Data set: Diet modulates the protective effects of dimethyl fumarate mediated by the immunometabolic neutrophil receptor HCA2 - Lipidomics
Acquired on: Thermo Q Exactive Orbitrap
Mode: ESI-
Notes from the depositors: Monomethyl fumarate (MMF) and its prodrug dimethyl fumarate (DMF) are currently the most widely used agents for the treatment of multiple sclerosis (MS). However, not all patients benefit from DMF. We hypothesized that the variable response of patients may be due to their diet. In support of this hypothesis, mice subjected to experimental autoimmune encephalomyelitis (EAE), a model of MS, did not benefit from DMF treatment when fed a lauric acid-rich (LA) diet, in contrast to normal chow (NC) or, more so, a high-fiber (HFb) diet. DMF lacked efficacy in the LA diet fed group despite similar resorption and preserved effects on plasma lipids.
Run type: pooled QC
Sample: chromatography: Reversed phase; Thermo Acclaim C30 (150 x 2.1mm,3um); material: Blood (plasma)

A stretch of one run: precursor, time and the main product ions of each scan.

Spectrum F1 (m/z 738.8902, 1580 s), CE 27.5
mass/charge: 91.972 91.978 94.090 147.074
rel. int.: 58.5 100.0 32.5 34.6

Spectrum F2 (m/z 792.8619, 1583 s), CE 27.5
mass/charge: 59.999 91.978 112.987 248.960 316.947 754.424
rel. int.: 22.5 83.6 100.0 46.8 34.9 28.0

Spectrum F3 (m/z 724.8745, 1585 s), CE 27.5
mass/charge: 91.976 112.987 180.974 248.960 390.870 562.888
rel. int.: 100.0 83.7 50.1 55.5 39.7 35.8

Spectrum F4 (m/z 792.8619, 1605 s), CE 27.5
mass/charge: 91.972 91.978 112.987 248.960 276.282 295.944 317.060
rel. int.: 81.0 68.2 91.6 100.0 35.5 38.1 43.7

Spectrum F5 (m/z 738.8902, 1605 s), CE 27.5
mass/charge: 91.973 112.987 316.945 613.157
rel. int.: 100.0 47.6 36.5 39.9

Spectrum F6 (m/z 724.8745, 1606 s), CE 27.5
mass/charge: 79.004 91.977 112.987 209.221 248.962 296.293 593.366
rel. int.: 40.8 89.1 100.0 36.5 65.2 36.5 44.6

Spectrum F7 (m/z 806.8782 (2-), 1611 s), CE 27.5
mass/charge: 112.987 155.216 206.363 246.388 248.961 262.979 343.301 436.931 438.150 521.063 1183.030 1233.339 1293.708
rel. int.: 43.0 32.4 33.4 39.6 100.0 42.4 46.3 47.7 44.8 50.9 53.5 55.5 53.1

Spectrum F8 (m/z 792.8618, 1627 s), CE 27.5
mass/charge: 65.945 91.973 112.987 180.975 248.960 327.137 356.118
rel. int.: 24.9 67.1 61.6 33.8 100.0 32.3 39.0

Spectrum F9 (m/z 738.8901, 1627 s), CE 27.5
mass/charge: 74.047 89.044 91.976 112.987 116.929 136.932 248.961 624.643 728.960
rel. int.: 17.9 18.4 100.0 22.4 20.3 21.4 44.4 25.1 32.3

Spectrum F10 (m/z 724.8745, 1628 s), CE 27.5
mass/charge: 91.975 106.074 112.987 164.895 248.960 264.784 523.170 644.009
rel. int.: 100.0 27.7 57.0 31.2 43.8 30.8 34.7 35.9

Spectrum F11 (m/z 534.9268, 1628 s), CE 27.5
mass/charge: 50.025 91.976 112.987 144.049 190.120 334.704
rel. int.: 41.2 100.0 59.7 43.8 42.6 47.3

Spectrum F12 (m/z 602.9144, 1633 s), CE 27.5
mass/charge: 56.019 70.059 91.975 112.988 162.192 362.189 547.491
rel. int.: 23.4 28.3 100.0 36.1 35.8 40.7 38.9

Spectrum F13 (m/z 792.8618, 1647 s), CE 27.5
mass/charge: 91.975 112.987 208.975 248.960 315.922
rel. int.: 100.0 48.3 23.0 54.4 23.3

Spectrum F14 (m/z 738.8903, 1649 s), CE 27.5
mass/charge: 67.946 85.028 91.975 112.987 207.012 370.709 426.040
rel. int.: 22.6 25.2 100.0 25.7 31.1 22.9 24.6

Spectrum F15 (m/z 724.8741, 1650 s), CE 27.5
mass/charge: 60.918 91.974 109.870 112.987 124.923 134.048 248.961 324.226
rel. int.: 32.2 100.0 31.7 54.4 31.8 39.4 71.9 34.3

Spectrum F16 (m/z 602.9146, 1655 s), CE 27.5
mass/charge: 91.865 91.973 108.903 112.987 151.917 168.071 182.009 246.217 461.096
rel. int.: 43.1 89.3 47.1 100.0 47.8 43.4 50.2 49.2 57.9

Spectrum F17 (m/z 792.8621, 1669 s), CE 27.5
mass/charge: 65.055 91.972 91.977 91.994 112.987 248.962 441.653
rel. int.: 23.1 33.8 100.0 23.8 57.4 49.1 30.7

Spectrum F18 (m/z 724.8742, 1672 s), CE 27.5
mass/charge: 84.985 91.977 112.987 122.106 160.908 180.975 208.961 227.137 248.960 270.900 351.258 628.741
rel. int.: 26.1 80.2 100.0 27.1 27.3 36.3 28.2 34.1 58.0 33.6 34.4 34.4

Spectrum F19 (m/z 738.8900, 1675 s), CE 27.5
mass/charge: 71.936 82.065 91.974 95.012 111.855 112.987 233.007 254.017 376.772 470.533 674.195 702.773
rel. int.: 28.4 27.0 100.0 26.2 28.1 56.6 42.3 30.6 38.5 30.6 33.1 36.5

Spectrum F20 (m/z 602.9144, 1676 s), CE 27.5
mass/charge: 69.888 91.973 91.979 112.987 412.312 417.256
rel. int.: 27.3 100.0 59.1 52.7 32.8 36.0

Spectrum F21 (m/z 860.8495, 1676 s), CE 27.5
mass/charge: 62.918 91.975 112.987 134.862 159.857 180.975 223.796 248.961 295.710 589.536 820.851
rel. int.: 16.5 100.0 23.7 21.1 24.2 27.1 21.1 87.9 30.5 23.0 26.2

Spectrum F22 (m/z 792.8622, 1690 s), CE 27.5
mass/charge: 91.973 95.902 112.988 154.867 248.961 518.970 553.901
rel. int.: 76.8 29.5 50.7 30.4 100.0 33.8 37.9

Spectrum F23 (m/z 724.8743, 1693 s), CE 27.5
mass/charge: 55.184 91.976 112.987 146.289 252.501 281.504 312.161
rel. int.: 23.9 100.0 50.5 26.5 26.0 25.0 27.8

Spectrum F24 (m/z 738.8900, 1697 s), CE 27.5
mass/charge: 59.062 59.950 91.976 216.918 284.921 403.660 421.178 446.031
rel. int.: 19.8 20.8 100.0 24.3 23.6 27.9 28.4 30.9

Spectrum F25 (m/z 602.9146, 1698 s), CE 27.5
mass/charge: 57.051 59.891 91.972 91.977 112.987 178.023 187.858 344.221 357.366
rel. int.: 35.3 38.2 46.1 100.0 43.2 36.8 38.3 42.6 45.4

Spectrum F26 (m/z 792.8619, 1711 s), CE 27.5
mass/charge: 91.973 91.978 112.987 180.973 248.961 569.556 734.196
rel. int.: 43.9 59.8 71.7 35.8 100.0 30.9 29.1

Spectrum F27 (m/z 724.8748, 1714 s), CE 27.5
mass/charge: 91.977 112.987 137.891 305.368 382.428 447.195 464.768 583.591
rel. int.: 100.0 69.7 28.2 31.0 27.7 31.9 33.6 37.2

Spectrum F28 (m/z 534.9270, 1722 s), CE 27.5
mass/charge: 68.033 91.974 112.987 372.441 441.106
rel. int.: 31.6 100.0 83.8 33.3 43.4

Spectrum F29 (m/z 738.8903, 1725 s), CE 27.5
mass/charge: 59.033 83.071 91.978 96.925 112.987 248.960 343.350 652.967
rel. int.: 27.9 29.8 100.0 33.7 50.7 47.5 41.8 38.0

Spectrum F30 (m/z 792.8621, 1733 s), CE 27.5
mass/charge: 62.091 91.976 104.947 112.971 112.987 180.974 248.960 293.765 528.532
rel. int.: 19.6 100.0 20.5 21.3 47.3 33.0 50.1 24.0 26.1

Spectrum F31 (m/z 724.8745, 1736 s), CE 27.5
mass/charge: 89.869 91.975 112.987 120.006 133.921 248.961 339.871 501.570 651.765
rel. int.: 23.3 100.0 46.6 21.3 21.9 24.2 23.4 25.4 26.6

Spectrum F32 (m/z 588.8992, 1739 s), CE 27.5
mass/charge: 91.972 91.977 112.987 123.987 180.974 349.674
rel. int.: 27.7 65.5 100.0 24.8 46.4 29.8

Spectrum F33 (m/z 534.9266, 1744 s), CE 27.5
mass/charge: 61.785 65.807 91.977 112.987 138.187 147.802 179.611 289.616 403.528 484.315
rel. int.: 29.7 29.9 100.0 36.5 31.1 31.6 36.4 35.6 33.4 40.0

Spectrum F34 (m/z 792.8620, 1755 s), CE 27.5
mass/charge: 91.974 109.045 112.987 248.960 327.033 443.781 766.691
rel. int.: 100.0 27.6 96.6 86.1 36.4 30.9 33.0

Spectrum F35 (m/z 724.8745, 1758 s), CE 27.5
mass/charge: 68.978 71.092 78.086 91.972 91.978 112.079 112.987 124.855 238.125 248.963 331.169
rel. int.: 30.2 26.5 31.5 71.6 56.8 32.2 100.0 28.1 30.9 40.1 35.1

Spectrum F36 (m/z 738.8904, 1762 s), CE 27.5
mass/charge: 57.931 91.936 91.972 91.977 112.987 125.034 221.049 274.147 295.684 337.910 388.789
rel. int.: 24.0 27.4 29.6 100.0 45.3 27.7 23.5 25.2 24.5 30.4 28.6

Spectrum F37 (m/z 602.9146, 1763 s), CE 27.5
mass/charge: 91.972 91.978 112.988 139.101 257.892 337.026
rel. int.: 100.0 81.5 68.3 46.7 54.3 58.7

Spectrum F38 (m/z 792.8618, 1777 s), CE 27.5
mass/charge: 77.985 81.961 89.994 91.974 112.987 248.962 390.078 412.703 514.232 585.917 668.980
rel. int.: 26.3 24.6 24.6 100.0 49.7 54.2 30.0 28.6 28.6 27.7 28.6

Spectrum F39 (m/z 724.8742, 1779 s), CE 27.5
mass/charge: 81.972 91.973 91.979 112.988 180.975 392.651 445.313 463.060 470.870
rel. int.: 33.7 100.0 70.8 73.9 42.7 38.8 48.2 41.3 38.2

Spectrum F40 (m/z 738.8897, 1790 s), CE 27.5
mass/charge: 91.974 94.094 97.912 97.918 527.290 555.648 559.121
rel. int.: 100.0 24.0 23.3 26.4 25.8 25.8 30.2

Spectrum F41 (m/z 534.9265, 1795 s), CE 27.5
mass/charge: 91.973 91.978 112.987 245.946 336.999 347.879
rel. int.: 100.0 86.7 89.6 54.6 50.0 48.7

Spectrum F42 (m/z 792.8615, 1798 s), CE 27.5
mass/charge: 68.900 71.053 74.987 91.972 91.977 111.048 112.987 180.975 248.961 485.712
rel. int.: 35.0 28.1 32.8 50.4 100.0 27.6 58.8 30.5 94.8 35.9

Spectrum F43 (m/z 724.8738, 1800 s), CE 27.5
mass/charge: 62.042 91.975 96.041 111.997 112.987 113.914 180.975 613.341
rel. int.: 25.7 100.0 26.5 27.1 51.9 27.1 37.4 28.7

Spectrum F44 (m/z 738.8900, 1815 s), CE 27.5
mass/charge: 68.880 77.996 91.972 91.977 112.987 564.490 731.248
rel. int.: 44.9 43.5 90.9 100.0 50.2 53.3 49.2

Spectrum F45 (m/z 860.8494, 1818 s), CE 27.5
mass/charge: 78.910 91.975 112.987 248.961 329.210
rel. int.: 19.2 85.9 31.4 100.0 21.4

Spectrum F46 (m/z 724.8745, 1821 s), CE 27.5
mass/charge: 91.976 111.924 112.987 124.853 248.962 314.354
rel. int.: 100.0 22.4 66.2 25.4 37.9 32.5

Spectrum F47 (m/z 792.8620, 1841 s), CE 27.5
mass/charge: 91.977 112.987 242.791 245.034 248.961 269.855 282.180 466.294
rel. int.: 100.0 81.9 32.7 35.9 75.2 32.3 30.6 33.3

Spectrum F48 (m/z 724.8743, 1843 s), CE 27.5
mass/charge: 91.976 112.987 143.041 223.166 235.935 248.961 341.996 358.347 378.188 410.932 457.396
rel. int.: 100.0 70.9 24.5 25.6 25.0 30.4 25.3 23.8 25.8 24.0 24.4

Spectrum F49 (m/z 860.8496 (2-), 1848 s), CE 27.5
mass/charge: 123.541 135.005 248.961 276.580 304.701 316.948 452.923 1148.864 1156.654
rel. int.: 13.7 15.0 100.0 22.1 17.9 74.0 24.4 24.6 25.4

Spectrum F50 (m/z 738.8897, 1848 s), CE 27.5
mass/charge: 79.073 91.972 91.978 112.987 195.208 223.945 333.809
rel. int.: 43.6 91.6 100.0 52.8 40.8 42.2 43.4

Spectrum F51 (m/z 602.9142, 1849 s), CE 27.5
mass/charge: 64.893 91.976 92.945 241.283 329.235 369.233
rel. int.: 31.5 100.0 29.6 31.5 29.4 34.3

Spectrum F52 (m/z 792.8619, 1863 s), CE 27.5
mass/charge: 61.941 75.975 84.058 91.976 112.987 169.898 194.810 248.961 280.110 779.253
rel. int.: 16.8 22.3 22.3 100.0 41.6 22.5 21.8 62.8 22.8 26.2

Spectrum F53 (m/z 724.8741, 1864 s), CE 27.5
mass/charge: 54.900 91.976 219.193 248.962 263.786 276.989 454.423
rel. int.: 22.1 100.0 27.3 37.0 30.7 26.6 30.5

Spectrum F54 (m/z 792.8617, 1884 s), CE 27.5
mass/charge: 91.973 112.987 126.832 186.218 248.963 314.274 329.126 356.126 370.208 651.055
rel. int.: 100.0 62.4 26.3 31.3 74.9 31.7 29.3 31.2 36.8 31.1

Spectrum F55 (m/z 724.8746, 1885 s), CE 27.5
mass/charge: 79.043 91.973 91.979 93.920 112.987 140.894 234.814 705.515
rel. int.: 43.5 88.7 94.7 51.9 100.0 49.1 45.6 56.9

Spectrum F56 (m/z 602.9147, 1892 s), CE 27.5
mass/charge: 91.972 91.978 112.987 248.961 387.248 430.739 434.737
rel. int.: 66.6 100.0 58.6 32.7 32.9 34.4 38.3

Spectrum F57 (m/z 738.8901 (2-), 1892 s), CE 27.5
mass/charge: 112.987 140.632 146.163 154.981 178.477 234.979 248.961 589.674 603.958 696.977 890.067
rel. int.: 68.9 56.7 64.5 56.1 59.8 69.3 100.0 80.3 77.3 70.1 68.1

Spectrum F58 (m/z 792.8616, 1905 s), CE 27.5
mass/charge: 91.977 98.093 112.987 118.008 248.961 273.340 372.173
rel. int.: 100.0 24.3 68.0 25.8 83.4 28.5 36.3

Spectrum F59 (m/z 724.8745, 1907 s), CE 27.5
mass/charge: 73.923 73.932 91.973 112.987 248.961
rel. int.: 33.7 39.6 100.0 49.2 73.9

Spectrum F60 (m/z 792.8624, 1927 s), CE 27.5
mass/charge: 71.062 91.973 91.979 112.987 158.935 180.975 248.961 316.951 387.355 503.955 731.095
rel. int.: 28.8 87.9 62.8 100.0 31.3 32.5 56.9 44.5 38.5 35.5 34.1
